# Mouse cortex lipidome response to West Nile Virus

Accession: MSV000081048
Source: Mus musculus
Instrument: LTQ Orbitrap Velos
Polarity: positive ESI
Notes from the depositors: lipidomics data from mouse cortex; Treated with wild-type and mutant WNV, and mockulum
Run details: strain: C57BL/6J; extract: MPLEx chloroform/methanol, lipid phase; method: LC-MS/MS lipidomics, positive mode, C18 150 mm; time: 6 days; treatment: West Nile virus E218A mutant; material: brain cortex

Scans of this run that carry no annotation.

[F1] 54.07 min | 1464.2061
peak_mz:
713.6796, 714.6130, 731.6865, 732.7346, 733.6720, 734.5815, 746.4900, 836.1333, 856.8064, 915.0631, 915.9097, 916.8787, 1405.3251, 1445.1528
int:
22, 117, 1000, 801, 163, 13, 199, 72, 94, 816, 971, 508, 62, 71

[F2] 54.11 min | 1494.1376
peak_mz:
731.6613, 732.6848, 733.7108, 734.6470, 748.6046, 757.6687, 758.6406, 760.6207, 761.6599, 762.6788, 774.7033, 917.7849, 943.6786, 944.6946, 945.7450, 946.5376, 1434.6754, 1435.4115
int:
51, 104, 56, 708, 139, 23, 24, 1000, 145, 80, 133, 74, 119, 175, 127, 15, 23, 40

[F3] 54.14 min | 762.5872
peak_mz:
184.1219, 185.0993, 186.1470, 524.3610, 579.7100, 607.6570, 752.2297
int:
1000, 331, 107, 41, 17, 11, 12

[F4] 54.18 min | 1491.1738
peak_mz:
713.8065, 731.6499, 745.7612, 756.6914, 757.6792, 760.6475, 761.6293, 774.6560, 863.8031, 884.5883, 914.8270, 943.7008, 944.7498, 1432.2382
int:
17, 526, 24, 30, 15, 668, 16, 80, 16, 18, 17, 1000, 27, 21

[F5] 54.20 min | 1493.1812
peak_mz:
713.7141, 714.8083, 731.6534, 732.6846, 733.6804, 745.7900, 746.7965, 760.6665, 761.6707, 762.6486, 774.6975, 775.8055, 776.6545, 915.8055, 943.7325, 944.7361, 945.7399, 1433.2792
int:
20, 12, 373, 554, 91, 35, 37, 576, 684, 123, 66, 102, 25, 16, 648, 1000, 254, 18

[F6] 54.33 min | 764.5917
peak_mz:
104.1068, 124.9995, 127.0039, 184.0729, 185.0765, 186.0772, 187.0805, 188.0816
int:
10, 42, 14, 1000, 426, 441, 95, 15

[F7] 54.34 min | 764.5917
peak_mz:
183.9867, 185.0122, 186.0709, 186.9605, 188.1233, 326.3245, 484.3805, 526.3848, 623.0593, 624.1921, 721.5933
int:
1000, 517, 520, 107, 19, 14, 22, 51, 35, 34, 42

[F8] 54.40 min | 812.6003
peak_mz:
183.9757, 184.9935, 185.9608, 219.2392, 573.4078, 605.5256, 629.4312, 631.5347, 632.8088, 648.9077, 714.6816, 728.6921, 754.4272, 770.6034
int:
1000, 270, 213, 94, 56, 129, 106, 111, 67, 95, 155, 36, 78, 97

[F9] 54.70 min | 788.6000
peak_mz:
184.0973, 185.0495, 186.2124, 209.9729, 349.3568, 448.4708, 476.2593, 523.4210, 600.6191, 690.5966, 775.9758
int:
1000, 63, 221, 115, 69, 41, 47, 83, 274, 551, 69

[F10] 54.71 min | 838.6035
peak_mz:
183.9820, 184.9898, 186.0315, 187.0343, 262.1455, 456.3436, 527.6196, 528.5848, 558.1332, 571.3907, 627.7132, 651.6521, 652.6816, 653.5826, 655.9745, 697.6525, 740.6736, 821.0083
int:
890, 357, 198, 34, 18, 10, 16, 13, 23, 15, 25, 72, 88, 1000, 13, 20, 51, 10

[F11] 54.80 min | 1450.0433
peak_mz:
361.3296, 362.3668, 363.3632, 364.3172, 382.4395, 583.6306, 584.7696, 707.7048, 708.6887, 724.4971, 725.5858, 726.7230, 734.8194, 808.6410, 947.9252, 1063.9965, 1308.4430, 1431.1803
int:
304, 190, 53, 413, 77, 60, 101, 57, 96, 336, 1000, 356, 75, 92, 106, 78, 176, 54

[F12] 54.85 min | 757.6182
peak_mz:
292.2664, 380.0980, 696.9635, 697.5909, 698.5552
int:
1000, 74, 296, 247, 720

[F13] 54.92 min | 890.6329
peak_mz:
292.1746, 367.1518, 387.1171, 456.2786, 530.3507, 552.9886, 603.6555, 651.5974, 705.7987, 749.6324, 764.7743, 803.6261, 808.6033, 809.9382, 847.5031, 854.8510, 872.2197, 873.1040
int:
263, 22, 39, 46, 29, 22, 65, 366, 370, 238, 25, 63, 1000, 36, 74, 25, 49, 103

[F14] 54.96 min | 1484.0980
peak_mz:
571.5417, 631.0513, 734.7706, 735.6167, 748.5554, 749.7124, 750.5599, 760.7245, 761.7559, 762.7152, 841.5320, 917.7594, 931.5773, 1168.7211, 1404.0297, 1424.1875, 1424.9309, 1451.9917
int:
45, 126, 135, 153, 246, 153, 179, 1000, 56, 154, 23, 83, 38, 82, 77, 20, 58, 76

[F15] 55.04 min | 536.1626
peak_mz:
147.0655, 149.0446, 167.0552, 221.0840, 223.0632, 225.0426, 239.0945, 281.0507, 283.0297, 297.0820, 299.0612, 326.9649, 341.0171, 344.9758, 355.0694, 359.0279, 415.0359, 503.1067
int:
11, 524, 161, 121, 106, 38, 63, 646, 17, 15, 1000, 34, 86, 241, 23, 166, 450, 25

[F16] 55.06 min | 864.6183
peak_mz:
95.9231, 125.0005, 126.0177, 168.1905, 184.0729, 185.0766, 186.0777, 207.9982, 262.0500, 363.0326, 415.0379, 437.3502, 600.2029, 697.6605, 729.0090
int:
43, 54, 37, 39, 1000, 246, 144, 74, 179, 42, 50, 37, 45, 51, 42

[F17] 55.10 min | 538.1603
peak_mz:
149.0447, 151.0414, 167.0552, 221.0842, 223.0645, 281.0508, 282.0511, 283.0480, 299.0613, 300.0620, 301.0585, 343.0147, 344.9755, 346.9738, 361.0259, 415.0356, 416.0356, 417.0341
int:
878, 241, 290, 130, 114, 569, 273, 663, 863, 384, 1000, 121, 117, 291, 211, 117, 111, 792

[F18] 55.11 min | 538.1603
peak_mz:
281.0219, 282.0326, 283.0279, 504.2927, 505.1731, 520.2698, 521.1775
int:
72, 38, 105, 16, 331, 48, 1000

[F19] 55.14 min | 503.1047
peak_mz:
147.0654, 149.0446, 167.0551, 221.0839, 225.0423, 239.0948, 265.0212, 281.0505, 283.0302, 299.0611, 324.9850, 326.9646, 341.0165, 342.9948, 344.9757, 359.0276, 399.0032, 415.0350
int:
20, 1000, 311, 143, 23, 78, 13, 392, 44, 609, 24, 71, 44, 12, 480, 87, 16, 36

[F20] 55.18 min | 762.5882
peak_mz:
184.0782, 185.0338, 186.1445, 524.4501, 647.0029
int:
1000, 548, 101, 82, 76

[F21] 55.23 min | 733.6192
peak_mz:
184.0059, 292.2878, 293.2830, 715.6707, 733.6156
int:
1000, 63, 30, 65, 119

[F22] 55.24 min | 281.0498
peak_mz:
95.0853, 109.1008, 123.1171, 245.2249, 263.2363, 265.0191, 266.9984, 281.0505
int:
7, 6, 5, 8, 9, 180, 66, 1000

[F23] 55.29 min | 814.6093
peak_mz:
124.9996, 184.0730, 185.0766, 186.0774, 187.0806, 188.0818
int:
34, 1000, 402, 371, 79, 11

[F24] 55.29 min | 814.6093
peak_mz:
184.0700, 185.0862, 186.0232, 187.0812, 525.5886, 527.4808, 530.5229, 546.5381, 548.5214, 627.5305, 629.6246, 630.7751, 673.5474, 674.2644, 674.9736, 691.7701, 716.5175, 771.6934
int:
1000, 532, 480, 92, 16, 58, 22, 24, 32, 34, 36, 26, 60, 35, 20, 22, 19, 70

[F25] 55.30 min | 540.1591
peak_mz:
149.0445, 151.0411, 167.0550, 169.0513, 281.0509, 282.0511, 283.0475, 284.0484, 285.0448, 299.0612, 300.0618, 301.0580, 302.0588, 303.0555, 346.9720, 348.9704, 417.0334, 419.0318
int:
647, 494, 201, 138, 164, 163, 571, 233, 217, 309, 233, 1000, 355, 419, 244, 206, 167, 427

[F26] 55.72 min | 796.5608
peak_mz:
184.0903, 252.1573, 264.3291, 616.6409, 618.6973, 627.7747, 634.6722, 653.6730, 654.6351, 655.7559, 673.5149, 760.7810, 780.9586, 782.4004
int:
28, 38, 36, 1000, 102, 53, 438, 191, 78, 399, 39, 40, 80, 39

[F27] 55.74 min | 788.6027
peak_mz:
184.0391, 184.9669, 185.9974, 504.5054, 506.2834, 603.4553, 647.4184, 770.7797
int:
1000, 361, 129, 46, 31, 51, 89, 67

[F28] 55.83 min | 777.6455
peak_mz:
184.0648, 185.9670, 361.3473, 437.2666, 636.6200, 760.0634
int:
1000, 330, 208, 73, 53, 345

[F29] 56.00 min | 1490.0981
peak_mz:
603.5979, 604.5796, 605.5750, 606.3017, 744.5803, 745.6312, 746.5663, 747.2390
int:
782, 1000, 393, 20, 541, 761, 301, 14

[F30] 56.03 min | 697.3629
peak_mz:
146.0918, 201.0766, 293.1847, 308.1495, 396.4631, 482.5568, 521.7465, 547.0256, 553.5859, 556.2260, 558.7573, 561.5439, 573.4752, 594.6381, 599.5784, 608.9904, 678.8520, 680.5249
int:
119, 72, 94, 109, 98, 144, 101, 109, 89, 70, 142, 109, 437, 77, 1000, 69, 207, 187

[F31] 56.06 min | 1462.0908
peak_mz:
90.0679, 116.1347, 135.1178, 184.0729, 252.1457, 385.1974, 510.8057, 534.7938, 577.5171, 603.5348, 721.1544, 744.7696, 859.3864, 882.1386, 1157.0280, 1236.6185, 1268.9888, 1297.7114
int:
44, 44, 54, 1000, 51, 46, 51, 50, 389, 420, 45, 47, 49, 50, 59, 50, 56, 162

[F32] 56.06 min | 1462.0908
peak_mz:
577.6541, 603.7535, 718.7990, 733.0424, 733.7870, 744.7135, 758.9082, 927.9877, 1043.9515, 1307.0282, 1403.5663, 1419.1541, 1443.9880
int:
337, 1000, 728, 326, 115, 720, 66, 363, 40, 52, 235, 47, 211

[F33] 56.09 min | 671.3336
peak_mz:
277.2415, 279.3019, 295.2537, 296.3189, 297.3280, 339.9762, 341.0532, 342.1016, 653.1599, 654.3649
int:
108, 30, 491, 176, 219, 73, 33, 116, 92, 1000

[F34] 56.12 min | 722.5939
peak_mz:
184.0101, 185.0833, 186.0113, 193.2025, 422.4234, 481.2841, 482.5278, 599.6416, 625.6631
int:
1000, 375, 71, 10, 45, 19, 23, 105, 64

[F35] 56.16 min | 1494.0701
peak_mz:
591.7770, 627.6913, 718.7658, 719.7773, 720.6857, 721.4644, 734.1154, 734.8495, 760.7912, 774.6843, 775.7705, 788.8147, 789.7950, 901.9158, 918.0310, 957.7708, 1434.2571, 1435.4613
int:
25, 22, 250, 174, 1000, 20, 50, 126, 63, 659, 269, 140, 51, 31, 21, 94, 40, 45

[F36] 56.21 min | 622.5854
peak_mz:
340.0137, 436.0034, 453.4928, 509.3227, 524.2527, 565.4773, 566.4581, 577.2945
int:
367, 351, 290, 412, 203, 268, 1000, 385

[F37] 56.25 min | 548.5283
peak_mz:
95.0852, 109.1010, 250.2522, 251.2559, 252.2593, 262.2525, 263.2559, 264.2592, 280.2628, 281.2661, 282.2695, 284.2958, 285.2972, 529.5169, 530.5206, 548.5305
int:
16, 12, 79, 132, 45, 641, 1000, 421, 145, 231, 97, 15, 31, 14, 36, 46

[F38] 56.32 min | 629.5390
peak_mz:
159.2059, 172.0289, 175.1164, 203.0862, 204.1740, 267.2963, 269.2656, 270.2685, 271.3378, 340.3672, 341.3072, 342.2970, 343.3127, 344.3025, 345.3759, 396.2764, 397.3952, 465.4904
int:
11, 12, 11, 34, 33, 15, 52, 46, 28, 12, 546, 1000, 722, 26, 13, 25, 20, 13

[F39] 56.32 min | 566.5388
peak_mz:
128.0408, 188.2129, 262.2511, 263.2552, 264.2571, 340.0065, 379.1560, 449.9341
int:
184, 246, 522, 1000, 274, 322, 230, 224

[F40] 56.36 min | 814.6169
peak_mz:
183.9891, 184.9670, 186.0555, 380.3493, 672.6289, 673.6763, 691.7405, 716.5913, 771.5625, 773.5375, 797.9176
int:
1000, 357, 106, 19, 11, 132, 36, 15, 118, 17, 11

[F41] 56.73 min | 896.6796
peak_mz:
206.1538, 347.9675, 486.2437, 525.0568, 588.6902, 592.5250, 612.3708, 627.3610, 711.6948, 724.8228, 729.4564, 798.5551, 802.7441, 809.7531, 836.6554, 867.7954, 877.7300, 878.8038
int:
160, 231, 154, 351, 201, 172, 549, 148, 237, 155, 265, 334, 305, 202, 141, 237, 368, 1000

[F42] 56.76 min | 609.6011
peak_mz:
197.0382, 219.2039, 248.2345, 263.2171, 279.3391, 400.9547, 413.3955, 479.5057, 519.6781, 537.6277, 546.6417, 551.5765, 552.5827, 567.6703, 586.4259, 591.7444, 592.6420, 602.3505
int:
230, 420, 556, 204, 330, 216, 541, 427, 782, 835, 582, 669, 644, 351, 720, 1000, 606, 194

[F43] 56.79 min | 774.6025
peak_mz:
163.9515, 166.1570, 183.9959, 386.2096, 390.4116, 392.0924, 502.5956, 509.3015, 562.7089, 632.5178, 633.7002, 651.5909, 728.6698, 730.4867, 731.6661, 732.4463, 756.9216
int:
11, 13, 609, 27, 95, 38, 16, 166, 18, 37, 241, 80, 12, 35, 1000, 15, 24

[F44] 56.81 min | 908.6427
peak_mz:
274.1145, 281.2622, 448.5161, 546.4768, 605.6447, 627.6259, 639.7416, 649.9441, 654.6876, 820.1584, 827.2855, 848.7632, 849.4984, 852.6399, 853.7782, 858.9829, 889.7181, 890.7264
int:
88, 119, 84, 115, 98, 119, 138, 153, 118, 82, 223, 220, 85, 1000, 375, 161, 121, 317

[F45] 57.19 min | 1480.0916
peak_mz:
385.2801, 387.2432, 390.3032, 393.2750, 636.5130, 718.7091, 732.5598, 762.7661, 764.2241, 776.9393, 777.8309, 778.7651, 901.6216, 904.0704, 953.9214, 1026.8662, 1027.6664, 1452.1189
int:
64, 132, 117, 200, 174, 325, 148, 151, 99, 273, 1000, 443, 134, 126, 73, 213, 288, 223

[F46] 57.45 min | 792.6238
peak_mz:
124.9997, 127.0038, 164.0080, 184.0731, 185.0767, 186.0774, 187.0808, 188.0814, 651.5307
int:
27, 11, 11, 1000, 407, 412, 91, 16, 16

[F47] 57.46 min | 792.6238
peak_mz:
184.0401, 185.0133, 186.0966, 187.1185, 341.3829, 372.3084, 400.9627, 430.3532, 481.4846, 505.3936, 510.4662, 568.7021, 609.6713, 612.6639, 649.5348, 651.6736, 652.6802, 749.5504
int:
1000, 302, 371, 108, 29, 22, 22, 16, 24, 23, 29, 26, 24, 29, 24, 528, 27, 220

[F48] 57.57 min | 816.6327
peak_mz:
183.0874, 183.9821, 185.1708, 186.1417, 488.5883, 504.3334, 505.1724, 524.4650, 532.5095, 552.4937, 635.5764, 674.5767, 675.5950, 694.0468, 773.4507
int:
32, 1000, 241, 30, 90, 37, 35, 90, 18, 46, 44, 23, 641, 56, 716

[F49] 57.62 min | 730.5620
peak_mz:
95.0853, 97.1008, 109.1009, 121.1011, 135.1162, 149.1320, 247.2419, 265.2526, 266.2561, 292.2979, 293.3030, 294.3056, 339.2883, 340.2917, 341.2945, 390.2749, 391.2782, 392.2805
int:
53, 45, 40, 41, 42, 24, 22, 29, 19, 60, 59, 42, 643, 1000, 554, 85, 170, 91

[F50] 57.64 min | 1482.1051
peak_mz:
340.2853, 390.1456, 391.4217, 705.5236, 720.6925, 721.7487, 728.6204, 729.7532, 752.7512, 753.7706, 754.7333, 761.7278, 778.4125, 779.2053, 980.7942, 1002.9060, 1422.2738, 1464.3848
int:
171, 191, 368, 203, 213, 218, 346, 700, 280, 1000, 393, 277, 317, 323, 208, 709, 180, 400

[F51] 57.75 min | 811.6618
peak_mz:
184.1643, 208.0483, 628.7634, 629.6786, 630.7029, 632.9092, 650.8577, 670.8656, 752.1339, 753.0450, 753.7528, 754.6475
int:
54, 60, 88, 146, 55, 22, 146, 61, 66, 160, 1000, 143

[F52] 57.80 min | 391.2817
peak_mz:
268.2217, 292.2725, 293.3148, 294.2575
int:
13, 28, 266, 1000

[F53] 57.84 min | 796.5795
peak_mz:
184.0976, 341.3885, 634.6864, 655.6011, 656.5693, 753.5568
int:
46, 16, 77, 1000, 17, 22

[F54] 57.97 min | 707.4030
peak_mz:
147.1472, 184.0190, 239.2970, 240.2761, 251.2619, 305.2494, 322.2498, 333.3795, 441.3689, 447.5117, 451.3265, 573.4139, 587.6665, 598.6794, 609.6599, 648.6075, 660.9276, 690.4116
int:
158, 227, 141, 325, 106, 316, 319, 256, 468, 108, 233, 212, 784, 380, 1000, 128, 143, 572

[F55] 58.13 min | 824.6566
peak_mz:
184.0044, 185.0473, 294.2139, 540.4595, 632.7922, 644.7075, 655.7272, 796.8987, 816.2598
int:
508, 349, 346, 704, 168, 1000, 279, 175, 722

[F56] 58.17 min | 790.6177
peak_mz:
184.0085, 185.0714, 186.1263, 343.2896, 505.4695, 526.5788, 667.4590, 747.7452, 772.7577
int:
1000, 259, 131, 14, 12, 25, 30, 64, 15

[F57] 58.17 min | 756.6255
peak_mz:
146.9816, 184.0728, 264.2678, 292.2882, 331.2823, 365.3041, 366.3069, 367.3124, 383.1051, 547.0579, 551.5032, 573.4847, 613.5553, 614.5553, 615.5616, 657.5888, 658.5306, 697.4786
int:
586, 132, 121, 55, 79, 172, 241, 200, 56, 62, 244, 373, 73, 110, 1000, 74, 61, 296

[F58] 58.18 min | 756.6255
peak_mz:
365.3444, 366.3672, 389.3278, 390.3473, 391.2573, 392.3549, 393.4321, 394.3644, 395.3801, 573.6527, 576.6533, 613.6936, 614.6591, 615.6365, 616.5521, 697.5364, 737.6771, 738.6943
int:
16, 19, 14, 58, 54, 37, 22, 11, 15, 30, 36, 73, 197, 1000, 12, 123, 21, 151

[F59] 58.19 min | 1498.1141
peak_mz:
361.3054, 392.3588, 605.5718, 607.5024, 611.6819, 655.6512, 734.6184, 735.7526, 746.0539, 746.7507, 752.5817, 762.7662, 763.6545, 764.7699, 778.7314, 796.7374, 846.5571, 996.9381
int:
68, 235, 1000, 24, 39, 100, 57, 57, 86, 441, 618, 91, 40, 39, 25, 119, 23, 136

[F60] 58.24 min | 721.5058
peak_mz:
184.0861, 185.1290, 579.6210, 580.5427, 581.5983, 582.4423, 607.7233, 663.4652, 664.5015, 677.7897, 704.7041, 705.6534
int:
26, 20, 101, 198, 1000, 19, 15, 113, 22, 11, 14, 24
